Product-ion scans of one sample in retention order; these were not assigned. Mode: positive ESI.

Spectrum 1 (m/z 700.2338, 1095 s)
109.936 ... 18, 149.044 ... 55, 171.046 ... 16, 207.034 ... 24, 210.116 ... 15, 223.064 ... 159, 225.044 ... 57, 228.816 ... 18, 267.000 ... 134, 281.052 ... 262, 285.010 ... 326, 299.062 ... 219, 341.016 ... 48, 355.070 ... 999, 359.030 ... 32, 369.123 ... 20, 371.102 ... 45, 388.663 ... 19, 429.087 ... 29, 452.112 ... 19, 476.239 ... 17

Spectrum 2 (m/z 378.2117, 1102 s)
85.099 ... 103, 96.127 ... 60, 99.100 ... 642, 101.075 ... 207, 111.151 ... 211, 113.042 ... 392, 115.131 ... 431, 123.146 ... 212, 137.071 ... 112, 139.162 ... 105, 141.145 ... 296, 142.155 ... 173, 143.121 ... 70, 152.911 ... 81, 155.163 ... 93, 157.135 ... 445, 165.180 ... 76, 171.206 ... 90, 177.123 ... 68, 194.194 ... 74, 195.140 ... 85, 229.217 ... 66, 231.262 ... 174, 234.231 ... 76, 248.187 ... 509, 251.202 ... 102, 266.222 ... 73, 289.189 ... 65, 320.330 ... 70, 322.163 ... 74, 326.875 ... 70, 336.117 ... 90, 343.377 ... 119, 359.355 ... 213, 360.362 ... 999, 361.256 ... 767

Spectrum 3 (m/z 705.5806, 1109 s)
125.000 ... 23, 184.074 ... 999, 185.077 ... 274, 186.078 ... 103

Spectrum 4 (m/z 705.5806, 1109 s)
184.032 ... 999, 185.061 ... 275, 186.050 ... 94, 686.735 ... 33, 687.693 ... 102

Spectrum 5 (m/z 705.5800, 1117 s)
125.000 ... 23, 184.074 ... 999, 185.077 ... 254, 186.078 ... 101

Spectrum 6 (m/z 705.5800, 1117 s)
184.092 ... 999, 185.080 ... 262, 186.094 ... 89, 686.692 ... 61, 687.669 ... 107

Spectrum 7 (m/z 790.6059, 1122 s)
110.871 ... 21, 125.000 ... 32, 184.074 ... 999, 220.779 ... 21, 249.110 ... 23, 566.306 ... 22, 567.112 ... 29, 605.540 ... 55, 649.518 ... 54

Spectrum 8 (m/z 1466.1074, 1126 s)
732.737 ... 703, 733.696 ... 999, 734.655 ... 366, 746.720 ... 101, 747.726 ... 150, 748.768 ... 55, 818.888 ... 17, 915.786 ... 41, 916.780 ... 65, 917.786 ... 30, 1406.185 ... 26, 1407.245 ... 35

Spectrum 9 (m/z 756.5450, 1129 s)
184.117 ... 15, 550.586 ... 10, 571.625 ... 28, 572.570 ... 149, 573.549 ... 44, 695.995 ... 185, 696.661 ... 999, 697.498 ... 226

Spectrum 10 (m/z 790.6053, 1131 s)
113.008 ... 46, 126.826 ... 52, 135.073 ... 57, 162.091 ... 63, 184.073 ... 999, 296.329 ... 56, 466.552 ... 66, 649.515 ... 116

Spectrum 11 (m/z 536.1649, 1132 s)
147.066 ... 109, 149.045 ... 550, 167.056 ... 94, 221.085 ... 146, 223.064 ... 116, 225.043 ... 38, 239.095 ... 53, 281.052 ... 999, 283.030 ... 12, 297.083 ... 17, 299.062 ... 846, 326.966 ... 111, 341.018 ... 161, 344.977 ... 200, 355.071 ... 34, 359.029 ... 140, 399.007 ... 10, 415.038 ... 560, 503.109 ... 32

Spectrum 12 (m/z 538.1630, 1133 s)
147.066 ... 195, 148.065 ... 33, 149.045 ... 952, 150.044 ... 118, 151.042 ... 219, 167.056 ... 143, 169.052 ... 35, 221.085 ... 182, 222.085 ... 45, 223.066 ... 152, 224.065 ... 40, 225.057 ... 83, 239.096 ... 56, 241.092 ... 35, 281.052 ... 911, 282.052 ... 469, 283.049 ... 999, 299.062 ... 791, 300.063 ... 386, 301.059 ... 857, 326.965 ... 57, 327.969 ... 42, 328.964 ... 164, 341.017 ... 87, 342.018 ... 78, 343.016 ... 224, 344.976 ... 107, 345.977 ... 115, 346.975 ... 261, 359.030 ... 71, 360.030 ... 61, 361.027 ... 187, 415.037 ... 121, 416.038 ... 199, 417.036 ... 988, 505.106 ... 66

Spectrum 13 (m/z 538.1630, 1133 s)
281.098 ... 86, 282.063 ... 49, 283.070 ... 108, 299.024 ... 25, 300.044 ... 10, 301.079 ... 29, 504.285 ... 57, 505.133 ... 399, 520.150 ... 136, 521.154 ... 999, 521.809 ... 27

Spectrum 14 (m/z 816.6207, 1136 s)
629.659 ... 121, 630.669 ... 180, 631.632 ... 999, 675.612 ... 17, 757.595 ... 17, 758.672 ... 49

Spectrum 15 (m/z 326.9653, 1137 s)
129.162 ... 60, 144.993 ... 52, 164.149 ... 80, 174.919 ... 79, 199.256 ... 180, 213.124 ... 183, 250.279 ... 118, 251.069 ... 224, 253.233 ... 93, 267.295 ... 189, 280.173 ... 159, 283.283 ... 97, 284.206 ... 141, 295.263 ... 230, 299.332 ... 55, 308.378 ... 579, 309.317 ... 999

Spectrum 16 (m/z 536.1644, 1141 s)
147.066 ... 112, 149.045 ... 575, 167.056 ... 82, 221.085 ... 128, 223.064 ... 118, 225.043 ... 40, 239.095 ... 53, 281.051 ... 999, 283.030 ... 15, 297.082 ... 14, 299.062 ... 879, 326.966 ... 116, 341.018 ... 149, 344.977 ... 196, 355.071 ... 31, 359.029 ... 123, 399.006 ... 15, 415.037 ... 548, 503.108 ... 29

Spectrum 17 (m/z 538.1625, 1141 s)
147.066 ... 162, 149.045 ... 855, 150.044 ... 84, 151.042 ... 248, 167.056 ... 127, 169.053 ... 29, 221.085 ... 148, 222.085 ... 37, 223.066 ... 114, 224.066 ... 37, 225.058 ... 80, 227.041 ... 38, 239.095 ... 78, 241.091 ... 41, 281.052 ... 792, 282.052 ... 394, 283.049 ... 999, 299.062 ... 732, 300.062 ... 347, 301.059 ... 759, 326.963 ... 40, 327.965 ... 65, 328.963 ... 121, 341.018 ... 41, 342.018 ... 64, 343.016 ... 192, 344.977 ... 103, 345.976 ... 81, 346.974 ... 249, 357.066 ... 41, 359.029 ... 82, 361.027 ... 137, 415.036 ... 99, 416.038 ... 117, 417.035 ... 926, 505.107 ... 56

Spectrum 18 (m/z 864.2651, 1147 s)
103.894 ... 38, 184.074 ... 999, 207.997 ... 50, 221.084 ... 72, 223.063 ... 44, 224.011 ... 43, 237.079 ... 315, 247.033 ... 32, 267.000 ... 88, 281.051 ... 151, 285.009 ... 193, 292.725 ... 38, 299.062 ... 129, 339.031 ... 42, 341.018 ... 175, 355.071 ... 459, 359.029 ... 127, 401.465 ... 40, 419.492 ... 41, 556.365 ... 33

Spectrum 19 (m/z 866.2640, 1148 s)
266.992 ... 29, 281.081 ... 76, 282.065 ... 25, 283.161 ... 28, 299.126 ... 30, 341.086 ... 34, 355.120 ... 424, 356.094 ... 260, 357.102 ... 381, 371.135 ... 67, 372.118 ... 42, 373.167 ... 76, 429.164 ... 83, 430.186 ... 98, 431.168 ... 101, 445.124 ... 89, 446.111 ... 55, 447.259 ... 93, 503.238 ... 72, 504.213 ... 86, 505.202 ... 180, 520.369 ... 27, 521.270 ... 63, 577.295 ... 61, 578.234 ... 60, 579.273 ... 140, 595.321 ... 28, 680.740 ... 20, 681.745 ... 24, 733.726 ... 48, 734.788 ... 152, 801.221 ... 33, 815.563 ... 47, 816.452 ... 251, 817.311 ... 999, 831.278 ... 280

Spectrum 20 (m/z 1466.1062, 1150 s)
732.654 ... 682, 733.667 ... 999, 734.637 ... 431, 746.657 ... 96, 747.658 ... 159, 748.686 ... 86, 817.839 ... 13, 818.806 ... 13, 915.723 ... 28, 916.742 ... 60, 917.826 ... 40, 1406.276 ... 18, 1407.159 ... 38

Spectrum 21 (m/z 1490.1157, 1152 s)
732.687 ... 896, 746.695 ... 139, 758.711 ... 999, 772.740 ... 136, 817.836 ... 13, 843.879 ... 13, 915.755 ... 56, 941.815 ... 61, 1431.237 ... 50

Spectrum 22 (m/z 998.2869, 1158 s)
207.022 ... 14, 221.176 ... 17, 223.126 ... 32, 249.066 ... 23, 251.060 ... 35, 265.180 ... 13, 267.152 ... 83, 269.031 ... 27, 281.112 ... 173, 285.031 ... 26, 299.070 ... 91, 325.095 ... 35, 341.114 ... 193, 355.078 ... 544, 359.006 ... 39, 371.103 ... 253, 415.162 ... 11, 429.119 ... 631, 445.240 ... 218, 502.279 ... 49, 503.172 ... 577, 519.192 ... 78, 577.233 ... 36, 593.284 ... 19, 651.339 ... 42, 725.216 ... 47, 740.869 ... 16, 741.487 ... 27, 924.716 ... 10, 939.820 ... 14, 947.262 ... 33, 960.565 ... 11, 962.025 ... 148, 963.251 ... 999, 963.896 ... 22

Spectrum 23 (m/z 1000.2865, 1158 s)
266.988 ... 62, 270.859 ... 26, 281.129 ... 160, 281.973 ... 46, 283.209 ... 71, 299.011 ... 50, 325.149 ... 28, 327.023 ... 30, 341.071 ... 125, 342.076 ... 60, 343.292 ... 44, 355.085 ... 225, 356.134 ... 162, 357.146 ... 104, 361.002 ... 28, 371.141 ... 156, 372.206 ... 96, 373.210 ... 87, 429.081 ... 283, 430.174 ... 229, 431.137 ... 218, 445.160 ... 76, 447.176 ... 66, 503.203 ... 270, 504.190 ... 245, 505.189 ... 423, 519.244 ... 46, 521.108 ... 60, 579.217 ... 33, 594.773 ... 26, 727.313 ... 65, 948.197 ... 27, 949.321 ... 34, 963.864 ... 89, 964.669 ... 307, 965.339 ... 999

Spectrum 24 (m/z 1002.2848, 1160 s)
267.053 ... 45, 282.111 ... 49, 283.038 ... 71, 298.724 ... 43, 325.046 ... 52, 341.132 ... 57, 342.153 ... 54, 355.134 ... 185, 356.143 ... 78, 357.091 ... 184, 357.985 ... 53, 359.255 ... 33, 361.213 ... 35, 371.348 ... 54, 372.198 ... 54, 373.204 ... 62, 373.975 ... 64, 429.326 ... 87, 430.261 ... 62, 431.179 ... 293, 432.282 ... 174, 433.238 ... 38, 446.092 ... 48, 447.270 ... 56, 448.247 ... 44, 502.361 ... 28, 503.346 ... 101, 504.285 ... 104, 505.206 ... 164, 506.297 ... 103, 507.206 ... 61, 727.330 ... 29, 781.972 ... 28, 965.284 ... 83, 966.192 ... 52, 967.340 ... 999

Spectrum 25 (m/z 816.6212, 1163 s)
502.578 ... 15, 504.487 ... 22, 629.654 ... 39, 630.694 ... 101, 631.659 ... 777, 674.964 ... 36, 675.697 ... 355, 688.268 ... 21, 688.993 ... 17, 729.027 ... 15, 729.635 ... 12, 741.254 ... 11, 757.596 ... 43, 758.655 ... 999, 759.297 ... 37, 773.714 ... 18, 778.578 ... 11, 787.316 ... 11, 798.903 ... 15, 799.627 ... 18, 810.878 ... 12

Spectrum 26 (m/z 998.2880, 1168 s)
265.212 ... 89, 267.013 ... 100, 267.716 ... 48, 281.069 ... 52, 285.127 ... 72, 341.040 ... 241, 355.178 ... 641, 358.983 ... 38, 371.089 ... 153, 429.100 ... 595, 429.852 ... 38, 445.306 ... 256, 448.462 ... 53, 502.288 ... 91, 503.192 ... 507, 552.405 ... 39, 667.629 ... 57, 672.721 ... 52, 685.533 ... 40, 693.426 ... 31, 725.203 ... 118, 740.260 ... 50, 741.518 ... 38, 780.429 ... 56, 804.741 ... 37, 807.692 ... 32, 865.982 ... 59, 905.455 ... 41, 918.743 ... 55, 938.892 ... 77, 960.386 ... 51, 961.661 ... 110, 963.154 ... 999, 963.779 ... 75, 980.400 ... 102, 981.538 ... 132

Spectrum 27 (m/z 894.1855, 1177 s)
147.066 ... 196, 149.045 ... 786, 167.056 ... 140, 167.818 ... 21, 207.034 ... 23, 221.085 ... 345, 225.043 ... 169, 237.793 ... 21, 239.095 ... 129, 250.828 ... 20, 267.001 ... 34, 281.051 ... 155, 285.010 ... 75, 299.062 ... 150, 326.967 ... 30, 341.019 ... 71, 344.980 ... 90, 355.070 ... 44, 359.030 ... 46, 400.986 ... 163, 418.997 ... 41, 460.953 ... 285, 475.003 ... 47, 494.206 ... 19, 504.355 ... 27, 512.966 ... 20, 534.970 ... 486, 594.937 ... 684, 608.991 ... 91, 613.528 ... 24, 668.957 ... 999, 678.101 ... 19, 738.018 ... 20, 771.782 ... 20, 817.849 ... 26, 834.541 ... 55

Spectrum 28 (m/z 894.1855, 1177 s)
623.115 ... 16, 668.985 ... 11, 683.067 ... 24, 708.643 ... 24, 757.060 ... 105, 771.086 ... 30, 834.584 ... 22, 845.134 ... 425, 858.606 ... 196, 859.244 ... 999, 861.098 ... 155, 877.107 ... 575, 878.113 ... 15

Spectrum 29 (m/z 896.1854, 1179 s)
671.153 ... 11, 685.174 ... 14, 758.154 ... 11, 759.161 ... 84, 773.304 ... 25, 789.222 ... 18, 835.793 ... 12, 847.155 ... 399, 859.948 ... 48, 861.255 ... 999, 862.522 ... 37, 863.279 ... 129, 877.901 ... 23, 879.206 ... 512, 879.972 ... 12

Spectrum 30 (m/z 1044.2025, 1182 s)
806.687 ... 12, 831.005 ... 21, 891.078 ... 11, 905.068 ... 133, 956.189 ... 14, 979.157 ... 21, 991.782 ... 26, 993.096 ... 999, 993.755 ... 19, 1007.798 ... 37, 1009.085 ... 373, 1009.858 ... 21, 1025.936 ... 16, 1026.975 ... 21

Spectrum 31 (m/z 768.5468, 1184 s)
563.621 ... 13, 585.589 ... 188, 625.728 ... 65, 626.693 ... 374, 627.640 ... 456, 709.592 ... 999

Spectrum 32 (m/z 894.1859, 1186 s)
683.062 ... 15, 757.081 ... 11, 771.092 ... 234, 786.542 ... 74, 787.156 ... 374, 787.955 ... 17, 788.859 ... 10, 808.790 ... 18, 844.584 ... 11, 845.264 ... 94, 859.140 ... 176, 861.131 ... 40, 875.652 ... 68, 877.043 ... 999, 877.845 ... 44

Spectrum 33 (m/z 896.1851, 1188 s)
759.218 ... 12, 771.527 ... 16, 773.121 ... 275, 787.353 ... 37, 788.494 ... 95, 789.249 ... 399, 790.779 ... 24, 809.655 ... 22, 810.740 ... 11, 836.676 ... 13, 846.628 ... 19, 847.371 ... 99, 861.255 ... 108, 863.148 ... 66, 877.934 ... 141, 879.210 ... 999, 880.117 ... 25, 880.759 ... 23

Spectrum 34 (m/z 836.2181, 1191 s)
184.057 ... 999, 185.029 ... 165, 208.046 ... 19, 223.065 ... 19, 266.847 ... 22, 268.951 ... 19, 281.054 ... 17, 283.062 ... 13, 285.021 ... 14, 341.013 ... 52, 341.970 ... 16, 342.935 ... 18, 355.078 ... 75, 356.055 ... 39, 357.125 ... 66, 361.062 ... 11, 371.097 ... 115, 372.154 ... 76, 373.104 ... 99, 429.198 ... 82, 430.086 ... 25, 431.048 ... 64, 445.055 ... 34, 446.192 ... 35, 447.085 ... 89, 449.109 ... 19, 523.464 ... 11, 629.581 ... 21, 650.605 ... 23, 651.551 ... 66, 655.753 ... 11, 748.661 ... 14, 749.601 ... 34, 775.612 ... 15, 776.546 ... 50, 777.620 ... 14

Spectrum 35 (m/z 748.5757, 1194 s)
184.072 ... 999, 185.079 ... 203, 186.110 ... 43, 364.329 ... 116, 385.342 ... 59, 623.626 ... 227, 624.650 ... 250, 730.801 ... 47

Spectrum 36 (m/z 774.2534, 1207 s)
184.038 ... 999, 185.077 ... 176, 186.078 ... 15, 207.082 ... 12, 223.120 ... 43, 266.976 ... 61, 281.048 ... 142, 285.037 ... 42, 297.108 ... 142, 299.063 ... 42, 341.003 ... 79, 355.066 ... 394, 359.061 ... 21, 371.083 ... 613, 385.262 ... 62, 390.352 ... 255, 429.071 ... 256, 445.107 ... 664, 503.118 ... 45, 518.143 ... 10, 519.152 ... 174, 593.186 ... 32, 649.569 ... 303, 650.558 ... 132, 725.228 ... 17, 755.965 ... 22, 756.790 ... 37

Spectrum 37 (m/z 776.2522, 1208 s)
120.966 ... 75, 125.000 ... 39, 149.045 ... 83, 164.008 ... 156, 184.074 ... 999, 185.077 ... 325, 186.078 ... 261, 187.080 ... 43, 221.086 ... 34, 223.065 ... 133, 225.043 ... 77, 227.038 ... 38, 267.000 ... 54, 281.052 ... 187, 283.048 ... 88, 285.010 ... 186, 286.010 ... 41, 287.006 ... 75, 299.061 ... 124, 300.064 ... 70, 301.058 ... 85, 341.017 ... 156, 342.018 ... 105, 343.016 ... 167, 355.070 ... 556, 356.071 ... 310, 357.068 ... 445, 359.029 ... 143, 360.031 ... 70, 361.027 ... 142, 385.275 ... 80, 386.276 ... 124, 429.089 ... 36, 431.091 ... 57, 613.517 ... 97, 635.501 ... 370

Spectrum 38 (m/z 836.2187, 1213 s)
184.007 ... 999, 185.079 ... 123, 208.046 ... 69, 340.865 ... 18, 343.095 ... 12, 357.054 ... 12, 522.649 ... 16, 579.443 ... 27, 580.385 ... 16, 629.716 ... 85, 650.531 ... 54, 651.595 ... 384, 652.567 ... 23, 655.769 ... 11, 687.648 ... 19, 688.737 ... 13, 693.048 ... 11, 697.303 ... 16, 700.848 ... 15, 728.469 ... 14, 729.214 ... 18, 738.648 ... 55, 747.931 ... 16, 748.745 ... 39, 749.587 ... 120, 759.612 ... 12, 761.476 ... 11, 775.677 ... 55, 776.583 ... 191, 777.695 ... 57, 794.783 ... 17, 801.075 ... 18, 803.125 ... 17, 817.763 ... 23, 818.558 ... 100, 819.255 ... 431

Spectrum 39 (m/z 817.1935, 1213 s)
221.119 ... 56, 239.086 ... 16, 355.144 ... 15, 415.139 ... 19, 461.214 ... 15, 475.138 ... 27, 489.143 ... 35, 504.397 ... 28, 535.023 ... 46, 549.046 ... 39, 563.249 ... 30, 595.018 ... 40, 609.002 ... 51, 623.065 ... 189, 630.940 ... 31, 631.654 ... 230, 674.850 ... 51, 675.646 ... 96, 676.659 ... 20, 687.613 ... 16, 697.110 ... 282, 709.873 ... 16, 711.146 ... 999, 711.884 ... 27, 727.122 ... 549, 729.070 ... 55, 756.703 ... 17, 757.615 ... 249, 758.604 ... 102, 773.644 ... 62, 774.696 ... 24, 785.216 ... 274, 798.354 ... 38, 799.282 ... 297, 800.707 ... 41, 801.368 ... 46

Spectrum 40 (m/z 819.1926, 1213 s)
94.897 ... 17, 95.920 ... 17, 124.988 ... 19, 125.000 ... 24, 146.982 ... 177, 148.999 ... 18, 184.074 ... 999, 185.079 ... 24, 205.072 ... 24, 259.888 ... 21, 392.899 ... 20, 437.206 ... 21, 443.275 ... 21, 463.215 ... 21, 542.464 ... 20, 568.856 ... 19, 613.518 ... 80, 614.519 ... 24, 629.511 ... 19, 635.501 ... 278, 636.506 ... 146, 687.776 ... 19, 695.883 ... 19, 730.928 ... 43, 759.503 ... 50, 774.887 ... 23

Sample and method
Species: Homo sapiens
Mass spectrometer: LTQ Orbitrap Velos
Run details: time: 24 h; material: hepatocarcinoma cell line cells; extract: chloroform/methanol lipid phase (MPLEx); treatment: mock infection (no virus); method: lipidomics LC-MS/MS positive mode, LTQ Orbitrap Velos
Study: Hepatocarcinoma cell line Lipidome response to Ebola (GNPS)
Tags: omics, lipidomics, Ebola
